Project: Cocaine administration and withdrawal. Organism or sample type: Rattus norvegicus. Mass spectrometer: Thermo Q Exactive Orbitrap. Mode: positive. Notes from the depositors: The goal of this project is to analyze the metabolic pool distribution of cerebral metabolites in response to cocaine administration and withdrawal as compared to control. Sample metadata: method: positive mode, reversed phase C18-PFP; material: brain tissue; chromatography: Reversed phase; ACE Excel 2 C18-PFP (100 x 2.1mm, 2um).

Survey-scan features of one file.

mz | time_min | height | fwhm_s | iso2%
268.2 | 5.24 | 8.2e4 | 2 | -
337.3 | 5.24 | 6.2e4 | 3 | -
255.3 | 5.24 | 5.2e4 | 3 | -
160.3 | 5.24 | 4.7e4 | 14 | -
269.0 | 5.24 | 4.2e4 | 6 | -
440.4 | 5.24 | 3.7e4 | 2 | -
273.2 | 5.24 | 3.6e4 | 15 | -
429.2 | 5.25 | 5.3e4 | 3 | -
465.4 | 5.25 | 4.3e4 | 2 | -
406.2 | 5.25 | 3.4e4 | 2 | -
367.4 | 5.25 | 3.3e4 | 2 | -
390.0 | 5.25 | 3.1e4 | 5 | -
479.1 | 5.25 | 3.0e4 | 3 | -
425.2 | 5.25 | 3.0e4 | 2 | -
430.3 | 5.25 | 2.8e4 | 2 | -
412.4 | 5.25 | 2.8e4 | 2 | -
420.0 | 5.26 | 8.1e4 | 2 | -
463.3 | 5.26 | 8.0e4 | 2 | -
445.4 | 5.26 | 7.8e4 | 2 | -
329.2 | 5.26 | 7.4e4 | 3 | -
389.1 | 5.26 | 7.0e4 | 2 | -
450.1 | 5.26 | 6.2e4 | 1 | -
388.0 | 5.26 | 5.4e4 | 2 | -
392.3 | 5.26 | 4.9e4 | 2 | -
422.3 | 5.26 | 3.8e4 | 5 | -
713.7 | 5.26 | 3.2e4 | 2 | -
552.3 | 5.26 | 3.0e4 | 6 | -
689.5 | 5.26 | 6.2e4 | 8 | -
654.8 | 5.27 | 9.0e4 | 1 | -
299.3 | 5.27 | 8.8e4 | 2 | -
205.1 | 5.27 | 4.6e4 | 25 | -
646.2 | 5.27 | 4.1e4 | 2 | -
417.1 | 5.27 | 3.6e4 | 2 | -
296.1 | 5.27 | 3.5e4 | 5 | -
419.2 | 5.27 | 2.8e4 | 4 | -
254.9 | 5.28 | 5.3e4 | 2 | -
338.0 | 5.28 | 4.7e4 | 2 | -
333.4 | 5.28 | 3.7e4 | 2 | -
203.1 | 5.28 | 3.6e4 | 26 | -
538.2 | 5.29 | 4.4e4 | 3 | -
343.2 | 5.29 | 3.5e4 | 2 | -
543.5 | 5.29 | 3.0e4 | 2 | -
101.2 | 5.29 | 1.1e5 | 16 | -
200.2 | 5.29 | 6.3e4 | 10 | -
399.2 | 5.29 | 5.1e4 | 2 | -
234.1 | 5.29 | 3.6e4 | 7 | -
513.6 | 5.29 | 3.3e4 | 4 | -
470.3 | 5.29 | 2.8e4 | 5 | -
663.7 | 5.29 | 2.7e4 | 3 | -
167.1 | 5.30 | 8.4e4 | 7 | -
522.8 | 5.30 | 5.1e4 | 3 | -
619.6 | 5.30 | 4.0e4 | 4 | -
274.1 | 5.30 | 4.0e4 | 5 | -
157.2 | 5.30 | 2.8e4 | 7 | -
95.5 | 5.31 | 4.3e4 | 6 | -
358.1 | 5.31 | 3.3e4 | 3 | -
376.2 | 5.31 | 3.3e4 | 7 | -
104.3 | 5.32 | 6.4e4 | 5 | -
669.0 | 5.32 | 3.5e4 | 3 | -
345.2 | 5.32 | 3.3e4 | 5 | -
402.4 | 5.32 | 2.8e4 | 8 | -
371.2 | 5.32 | 4.9e4 | 2 | -
308.2 | 5.32 | 4.1e4 | 4 | -
264.1 | 5.32 | 3.4e4 | 5 | -
352.1 | 5.32 | 3.4e4 | 4 | -
396.2 | 5.32 | 2.8e4 | 5 | -
295.3 | 5.33 | 6.6e4 | 4 | -
665.7 | 5.33 | 4.0e4 | 4 | -
348.2 | 5.33 | 2.9e4 | 6 | -
851.7 | 5.33 | 2.6e4 | 7 | -
718.3 | 5.34 | 5.6e4 | 2 | -
273.2 | 5.34 | 5.3e4 | 4 | -
257.0 | 5.34 | 4.0e4 | 8 | -
668.1 | 5.34 | 3.6e4 | 5 | -
268.6 | 5.34 | 3.4e4 | 4 | -
641.2 | 5.35 | 3.3e4 | 9 | -
551.2 | 5.35 | 4.3e4 | 6 | -
357.3 | 5.35 | 4.1e4 | 4 | -
260.1 | 5.35 | 3.3e4 | 3 | -
662.3 | 5.35 | 3.1e4 | 2 | -
309.3 | 5.36 | 5.5e4 | 2 | -
317.3 | 5.36 | 3.7e4 | 2 | -
293.2 | 5.36 | 3.5e4 | 5 | -
620.5 | 5.36 | 3.1e4 | 6 | -
610.3 | 5.37 | 5.5e4 | 2 | -
405.4 | 5.37 | 4.8e4 | 2 | -
444.3 | 5.37 | 4.8e4 | 6 | -
630.3 | 5.37 | 4.4e4 | 12 | -
312.3 | 5.37 | 4.3e4 | 3 | -
356.3 | 5.37 | 4.0e4 | 1 | -
400.4 | 5.37 | 4.0e4 | 1 | -
488.4 | 5.37 | 3.9e4 | 3 | -
445.2 | 5.37 | 3.7e4 | 5 | -
576.3 | 5.37 | 3.6e4 | 2 | -
638.3 | 5.38 | 4.7e4 | 3 | -
523.2 | 5.38 | 6.3e4 | 2 | -
500.3 | 5.38 | 6.1e4 | 2 | -
564.3 | 5.38 | 6.1e4 | 2 | -
532.4 | 5.38 | 3.8e4 | 3 | -
577.5 | 5.38 | 2.8e4 | 10 | -
534.0 | 5.39 | 1.1e5 | 2 | -
245.2 | 5.39 | 9.4e4 | 3 | -
254.0 | 5.39 | 9.3e4 | 2 | -
533.3 | 5.39 | 8.6e4 | 2 | -
228.5 | 5.39 | 8.0e4 | 2 | -
497.2 | 5.39 | 7.4e4 | 2 | -
501.3 | 5.39 | 7.2e4 | 2 | -
522.2 | 5.39 | 6.5e4 | 2 | -
464.4 | 5.39 | 6.3e4 | 2 | -
439.5 | 5.39 | 5.5e4 | 2 | -
289.0 | 5.39 | 5.5e4 | 4 | -
255.1 | 5.39 | 5.0e4 | 3 | -
237.2 | 5.39 | 4.9e4 | 3 | -
460.0 | 5.39 | 4.1e4 | 1 | -
537.4 | 5.39 | 3.9e4 | 6 | -
517.4 | 5.39 | 3.8e4 | 4 | -
540.2 | 5.39 | 2.9e4 | 16 | -
460.8 | 5.39 | 2.6e4 | 5 | -
514.3 | 5.39 | 2.6e4 | 12 | -
535.2 | 5.39 | 9.5e4 | 3 | -
244.1 | 5.39 | 8.9e4 | 2 | -
549.4 | 5.39 | 3.5e4 | 2 | -
315.2 | 5.39 | 3.4e4 | 15 | -
550.2 | 5.39 | 3.1e4 | 2 | -
518.4 | 5.40 | 6.3e4 | 2 | -
631.3 | 5.40 | 3.2e4 | 7 | -
614.2 | 5.40 | 2.6e4 | 3 | -
476.3 | 5.41 | 4.7e4 | 3 | -
519.2 | 5.41 | 3.8e4 | 2 | -
673.4 | 5.41 | 3.0e4 | 5 | -
821.5 | 5.41 | 2.9e4 | 5 | -
167.1 | 5.42 | 7.6e4 | 5 | -
368.3 | 5.42 | 7.3e4 | 2 | -
200.9 | 5.42 | 6.5e4 | 5 | -
323.3 | 5.42 | 4.3e4 | 4 | -
302.1 | 5.42 | 4.0e4 | 3 | -
301.1 | 5.42 | 3.9e4 | 4 | -
373.6 | 5.42 | 3.2e4 | 5 | -
525.7 | 5.42 | 3.0e4 | 4 | -
129.2 | 5.42 | 2.8e4 | 5 | -
223.2 | 5.42 | 2.8e4 | 5 | -
329.2 | 5.42 | 2.6e4 | 4 | -
616.3 | 5.42 | 2.6e4 | 2 | -
185.3 | 5.42 | 6.4e4 | 5 | -
474.1 | 5.42 | 4.6e4 | 3 | -
664.4 | 5.42 | 3.3e4 | 2 | -
192.3 | 5.42 | 2.9e4 | 3 | -
318.2 | 5.43 | 8.9e4 | 4 | -
114.2 | 5.43 | 6.2e4 | 5 | -
516.3 | 5.43 | 5.0e4 | 2 | -
474.3 | 5.43 | 3.3e4 | 3 | -
274.3 | 5.43 | 3.2e4 | 5 | -
283.3 | 5.43 | 3.1e4 | 3 | -
714.2 | 5.44 | 8.7e4 | 2 | 27
640.3 | 5.44 | 6.8e4 | 4 | -
641.1 | 5.44 | 4.9e4 | 5 | -
719.5 | 5.44 | 4.1e4 | 3 | -
642.4 | 5.44 | 3.7e4 | 5 | -
317.4 | 5.44 | 3.4e4 | 2 | -
718.3 | 5.44 | 2.7e4 | 3 | -
678.5 | 5.44 | 5.2e4 | 2 | -
635.5 | 5.44 | 4.3e4 | 3 | -
586.4 | 5.44 | 3.3e4 | 3 | -
674.5 | 5.44 | 3.0e4 | 5 | -
723.5 | 5.44 | 2.6e4 | 4 | -
590.5 | 5.45 | 8.7e4 | 2 | -
634.5 | 5.45 | 6.3e4 | 3 | -
591.4 | 5.45 | 6.0e4 | 4 | -
639.5 | 5.45 | 5.3e4 | 4 | -
679.5 | 5.45 | 3.9e4 | 1 | -
498.4 | 5.45 | 3.6e4 | 3 | -
677.8 | 5.45 | 3.4e4 | 5 | -
683.5 | 5.45 | 3.3e4 | 3 | -
366.3 | 5.45 | 2.8e4 | 4 | -
502.3 | 5.46 | 1.0e5 | 3 | -
546.3 | 5.46 | 8.8e4 | 2 | -
503.4 | 5.46 | 7.1e4 | 2 | -
551.5 | 5.46 | 6.4e4 | 2 | -
415.4 | 5.46 | 5.1e4 | 3 | -
595.5 | 5.46 | 4.9e4 | 4 | -
680.3 | 5.46 | 3.7e4 | 3 | -
454.3 | 5.46 | 3.5e4 | 4 | -
410.3 | 5.46 | 3.2e4 | 2 | -
589.7 | 5.46 | 3.0e4 | 3 | -
612.2 | 5.46 | 2.9e4 | 9 | -
557.8 | 5.46 | 2.8e4 | 6 | -
458.3 | 5.47 | 8.1e4 | 2 | -
463.4 | 5.47 | 7.5e4 | 2 | -
414.3 | 5.47 | 6.3e4 | 2 | -
419.4 | 5.47 | 5.3e4 | 2 | -
459.5 | 5.47 | 4.3e4 | 6 | -
278.1 | 5.47 | 3.6e4 | 3 | -
195.0 | 5.47 | 2.8e4 | 4 | -
478.3 | 5.47 | 1.2e5 | 2 | -
500.3 | 5.47 | 6.9e4 | 2 | -
666.1 | 5.47 | 4.4e4 | 5 | -
377.5 | 5.48 | 5.5e4 | 2 | -
665.6 | 5.48 | 4.2e4 | 7 | -
282.2 | 5.49 | 9.5e4 | 2 | -
104.4 | 5.49 | 6.6e4 | 3 | -
566.2 | 5.49 | 6.2e4 | 3 | -
290.0 | 5.49 | 5.6e4 | 2 | -
288.1 | 5.49 | 4.5e4 | 5 | -
469.5 | 5.49 | 4.1e4 | 2 | -
580.3 | 5.49 | 3.2e4 | 3 | -
515.9 | 5.49 | 2.9e4 | 8 | -
533.5 | 5.49 | 2.8e4 | 6 | -
532.4 | 5.49 | 2.7e4 | 4 | -
605.5 | 5.49 | 1.1e5 | 2 | -
569.3 | 5.49 | 6.2e4 | 3 | -
607.6 | 5.49 | 5.6e4 | 5 | -
543.6 | 5.49 | 4.4e4 | 2 | -
594.2 | 5.49 | 3.7e4 | 3 | -
622.3 | 5.49 | 2.8e4 | 3 | -
578.3 | 5.49 | 2.7e4 | 2 | -
375.4 | 5.50 | 1.2e5 | 2 | -
353.3 | 5.50 | 4.5e4 | 2 | -
283.0 | 5.50 | 3.9e4 | 3 | -
727.4 | 5.50 | 3.4e4 | 3 | -
443.5 | 5.51 | 3.0e4 | 10 | -
449.6 | 5.51 | 3.0e4 | 4 | -
614.5 | 5.51 | 2.9e4 | 3 | -
512.5 | 5.51 | 2.7e4 | 6 | -
425.4 | 5.51 | 3.7e4 | 4 | -
328.1 | 5.51 | 3.6e4 | 5 | -
205.2 | 5.51 | 3.5e4 | 5 | -
355.5 | 5.51 | 3.4e4 | 4 | -
881.7 | 5.51 | 2.8e4 | 9 | -
306.3 | 5.51 | 2.7e4 | 5 | -
350.2 | 5.51 | 2.7e4 | 5 | -
661.3 | 5.52 | 1.0e5 | 4 | -
191.2 | 5.52 | 4.6e4 | 5 | -
492.4 | 5.52 | 3.4e4 | 3 | -
688.7 | 5.52 | 3.3e4 | 2 | -
429.5 | 5.52 | 2.7e4 | 5 | -
255.2 | 5.52 | 2.6e4 | 6 | -
680.1 | 5.53 | 1.1e5 | 4 | -
663.3 | 5.53 | 5.8e4 | 4 | -
329.2 | 5.53 | 4.0e4 | 4 | -
685.5 | 5.53 | 3.2e4 | 8 | -
734.5 | 5.53 | 2.7e4 | 5 | -
570.5 | 5.53 | 2.6e4 | 3 | -
351.3 | 5.54 | 9.6e4 | 2 | -
664.3 | 5.54 | 4.7e4 | 4 | -
602.3 | 5.54 | 2.8e4 | 4 | -
458.4 | 5.54 | 2.6e4 | 8 | -
496.4 | 5.54 | 1.2e5 | 2 | -
420.2 | 5.54 | 3.4e4 | 4 | -
518.4 | 5.54 | 2.8e4 | 4 | -
332.1 | 5.55 | 7.8e4 | 8 | -
395.5 | 5.55 | 7.2e4 | 3 | -
200.9 | 5.55 | 6.8e4 | 10 | -
297.3 | 5.55 | 4.1e4 | 4 | -
680.4 | 5.56 | 8.5e4 | 3 | -
331.4 | 5.56 | 8.3e4 | 2 | -
379.4 | 5.56 | 8.2e4 | 2 | -
315.1 | 5.56 | 8.1e4 | 4 | -
330.1 | 5.56 | 6.4e4 | 3 | -
609.4 | 5.56 | 5.5e4 | 30 | -
337.3 | 5.56 | 4.5e4 | 3 | -
640.8 | 5.56 | 4.2e4 | 2 | -
292.2 | 5.56 | 4.1e4 | 2 | -
336.3 | 5.56 | 3.6e4 | 5 | -
777.5 | 5.56 | 3.6e4 | 2 | -
611.3 | 5.56 | 2.9e4 | 7 | -
482.4 | 5.56 | 2.9e4 | 12 | -
356.4 | 5.56 | 2.7e4 | 5 | -
681.2 | 5.56 | 6.0e4 | 4 | -
544.4 | 5.57 | 5.1e4 | 3 | -
487.5 | 5.57 | 3.9e4 | 6 | -
270.3 | 5.57 | 3.1e4 | 5 | -
583.5 | 5.57 | 3.0e4 | 4 | -
621.4 | 5.57 | 2.6e4 | 18 | -
308.5 | 5.58 | 1.2e5 | 2 | -
317.3 | 5.58 | 1.2e5 | 2 | -
325.3 | 5.58 | 1.1e5 | 2 | -
641.2 | 5.58 | 1.0e5 | 11 | -
300.4 | 5.58 | 9.8e4 | 3 | -
316.2 | 5.58 | 7.3e4 | 3 | -
615.4 | 5.58 | 5.7e4 | 4 | -
326.3 | 5.58 | 5.6e4 | 3 | -
303.3 | 5.58 | 3.8e4 | 2 | -
603.5 | 5.58 | 3.5e4 | 10 | -
468.3 | 5.58 | 2.9e4 | 5 | -
355.3 | 5.59 | 6.5e4 | 3 | -
694.1 | 5.59 | 2.7e4 | 2 | -
730.3 | 5.59 | 2.6e4 | 11 | -
422.2 | 5.59 | 7.0e4 | 2 | -
283.2 | 5.59 | 4.4e4 | 9 | -
423.4 | 5.59 | 4.2e4 | 4 | -
296.2 | 5.60 | 1.1e5 | 2 | -
606.3 | 5.60 | 7.4e4 | 10 | -
335.3 | 5.60 | 7.3e4 | 2 | -
427.4 | 5.60 | 5.4e4 | 3 | -
333.2 | 5.60 | 4.9e4 | 2 | -
612.6 | 5.60 | 3.6e4 | 2 | -
301.3 | 5.61 | 6.4e4 | 3 | -
613.0 | 5.61 | 3.4e4 | 4 | -
157.2 | 5.61 | 2.9e4 | 23 | -
623.7 | 5.61 | 2.6e4 | 3 | -
492.3 | 5.61 | 2.6e4 | 3 | -
449.9 | 5.62 | 7.9e4 | 2 | -
329.4 | 5.62 | 3.3e4 | 7 | -
256.2 | 5.62 | 2.6e4 | 10 | -
186.2 | 5.62 | 1.2e5 | 5 | -
114.2 | 5.62 | 6.4e4 | 23 | -
456.3 | 5.62 | 5.2e4 | 3 | -
896.0 | 5.62 | 3.3e4 | 3 | -
202.1 | 5.62 | 3.2e4 | 18 | -
467.5 | 5.62 | 2.6e4 | 8 | -
163.2 | 5.62 | 2.6e4 | 5 | -
103.2 | 5.63 | 4.1e4 | 5 | -
288.4 | 5.63 | 4.1e4 | 4 | -
413.4 | 5.63 | 2.6e4 | 4 | -
223.2 | 5.63 | 2.6e4 | 5 | -
403.4 | 5.65 | 4.0e4 | 2 | -
346.2 | 5.65 | 9.6e4 | 2 | -
760.6 | 5.65 | 4.3e4 | 5 | -
850.7 | 5.65 | 3.6e4 | 3 | -
820.4 | 5.65 | 3.4e4 | 7 | -
646.7 | 5.65 | 3.2e4 | 2 | -
356.3 | 5.65 | 3.1e4 | 4 | -
752.4 | 5.65 | 3.0e4 | 3 | -
239.2 | 5.65 | 3.0e4 | 23 | -
647.6 | 5.65 | 2.9e4 | 3 | -
605.7 | 5.65 | 2.9e4 | 5 | -
568.3 | 5.65 | 2.9e4 | 4 | -
883.0 | 5.65 | 2.6e4 | 11 | -
695.5 | 5.66 | 1.1e5 | 7 | -
718.3 | 5.66 | 1.0e5 | 3 | -
343.1 | 5.66 | 8.4e4 | 3 | -
563.3 | 5.66 | 7.2e4 | 2 | -
340.9 | 5.66 | 6.8e4 | 2 | -
565.3 | 5.66 | 6.5e4 | 2 | -
732.5 | 5.66 | 6.3e4 | 3 | -
325.3 | 5.66 | 5.3e4 | 3 | -
351.4 | 5.66 | 5.1e4 | 3 | -
713.4 | 5.66 | 4.9e4 | 2 | -
547.4 | 5.66 | 4.5e4 | 1 | -
946.2 | 5.66 | 4.0e4 | 6 | -
567.2 | 5.66 | 4.0e4 | 3 | -
875.7 | 5.66 | 3.7e4 | 3 | -
754.6 | 5.66 | 3.4e4 | 3 | -
464.5 | 5.66 | 3.3e4 | 6 | -
479.5 | 5.66 | 3.1e4 | 3 | -
902.7 | 5.66 | 3.0e4 | 7 | -
871.8 | 5.66 | 3.0e4 | 3 | -
562.4 | 5.66 | 2.9e4 | 4 | -
299.3 | 5.66 | 2.9e4 | 3 | -
879.7 | 5.66 | 2.8e4 | 5 | -
653.5 | 5.66 | 2.8e4 | 13 | -
638.5 | 5.66 | 2.8e4 | 5 | -
687.6 | 5.66 | 2.6e4 | 6 | -
887.5 | 5.66 | 2.6e4 | 29 | -
344.3 | 5.67 | 8.8e4 | 3 | -
656.3 | 5.67 | 7.8e4 | 9 | -
345.1 | 5.67 | 6.1e4 | 3 | -
336.4 | 5.67 | 5.6e4 | 2 | -
352.3 | 5.67 | 4.5e4 | 2 | -
342.2 | 5.67 | 4.5e4 | 3 | -
710.3 | 5.67 | 3.6e4 | 3 | -
96.2 | 5.67 | 8.0e4 | 3 | -
708.3 | 5.67 | 6.0e4 | 3 | -
398.2 | 5.67 | 5.1e4 | 4 | -
709.3 | 5.67 | 4.4e4 | 3 | -
95.6 | 5.67 | 3.7e4 | 4 | -
707.4 | 5.67 | 3.0e4 | 5 | -
635.5 | 5.67 | 2.9e4 | 4 | -
680.3 | 5.67 | 2.9e4 | 3 | -
905.3 | 5.67 | 2.7e4 | 6 | -
749.7 | 5.67 | 2.6e4 | 3 | -
305.3 | 5.68 | 7.2e4 | 2 | -
682.4 | 5.68 | 5.7e4 | 2 | -
331.2 | 5.68 | 5.5e4 | 2 | -
347.3 | 5.68 | 4.2e4 | 6 | -
613.6 | 5.68 | 3.6e4 | 6 | -
664.5 | 5.68 | 3.0e4 | 5 | -
614.5 | 5.68 | 2.8e4 | 3 | -
597.2 | 5.68 | 2.6e4 | 3 | -
327.4 | 5.69 | 1.2e5 | 2 | -
608.4 | 5.69 | 1.1e5 | 29 | -
848.5 | 5.69 | 7.5e4 | 28 | -
361.2 | 5.69 | 6.1e4 | 2 | -
359.3 | 5.69 | 4.3e4 | 3 | -
717.7 | 5.69 | 3.8e4 | 7 | -
363.3 | 5.69 | 3.1e4 | 6 | -
612.3 | 5.69 | 2.8e4 | 7 | -
306.3 | 5.69 | 2.6e4 | 6 | -
180.2 | 5.70 | 6.7e4 | 17 | -
657.3 | 5.70 | 3.5e4 | 13 | -
314.4 | 5.70 | 3.0e4 | 4 | -
617.6 | 5.70 | 2.9e4 | 6 | -
234.1 | 5.70 | 2.9e4 | 5 | -
166.1 | 5.70 | 2.8e4 | 11 | -
210.2 | 5.70 | 2.7e4 | 19 | -
288.9 | 5.70 | 3.1e4 | 7 | -
167.1 | 5.72 | 1.0e5 | 23 | -
733.2 | 5.72 | 7.0e4 | 3 | -
339.3 | 5.72 | 6.5e4 | 2 | -
829.6 | 5.72 | 4.7e4 | 3 | -
